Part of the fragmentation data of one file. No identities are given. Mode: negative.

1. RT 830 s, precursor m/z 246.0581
strong (>30%): 128.037 146.045 132.029
medium (5-30%): 87.039 88.045 102.047 128.029 84.044

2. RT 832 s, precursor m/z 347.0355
strong (>30%): 78.956 96.967 135.026
weak (<5%): 150.976 59.012 138.979 210.996 347.035

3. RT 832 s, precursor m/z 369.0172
strong (>30%): 78.960 135.033 59.013
medium (5-30%): 188.937 254.993 369.022 61.989 96.976 204.971 224.910
weak (<5%): 116.928 210.995 251.201 312.889

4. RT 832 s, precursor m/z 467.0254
strong (>30%): 241.959 283.965
medium (5-30%): 59.013 283.953 369.016 78.958 180.909 342.905 347.040 404.890 424.037 467.028
weak (<5%): 120.962 180.894 204.971 45.994 258.888 277.075

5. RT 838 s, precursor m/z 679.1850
strong (>30%): 679.191 651.224
medium (5-30%): 161.046 175.017 519.130 633.181 673.087 137.036 616.965

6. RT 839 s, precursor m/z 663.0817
strong (>30%): 541.044
medium (5-30%): 161.044 159.028
weak (<5%): 179.054 339.076 383.118 408.995 425.111 483.095 541.005 89.022 143.045 272.956 323.112 449.130

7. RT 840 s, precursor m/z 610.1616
strong (>30%): 166.017
medium (5-30%): 610.154
weak (<5%): 105.982 143.984 548.046

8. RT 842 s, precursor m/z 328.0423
strong (>30%): 240.066 61.987 196.077
medium (5-30%): 154.058 196.053 223.039 140.075

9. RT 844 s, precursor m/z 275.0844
strong (>30%): 146.043 59.012 128.028 113.053 178.976
medium (5-30%): 141.066

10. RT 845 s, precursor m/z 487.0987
strong (>30%): 283.039
medium (5-30%): 101.023 223.001 243.036 403.823 427.073 136.982 149.020 164.009 214.927 269.058 285.056 304.995 397.829

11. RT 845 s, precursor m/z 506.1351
strong (>30%): 61.987
medium (5-30%): 61.983 90.028 101.021 163.048
weak (<5%): 201.109 238.049 384.117

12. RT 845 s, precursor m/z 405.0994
strong (>30%): 283.039 59.011 61.984 195.021
medium (5-30%): 97.025 113.012 134.992 141.013 158.955 161.003 165.010 177.007 71.011 129.051 139.030 146.999 221.057 272.084
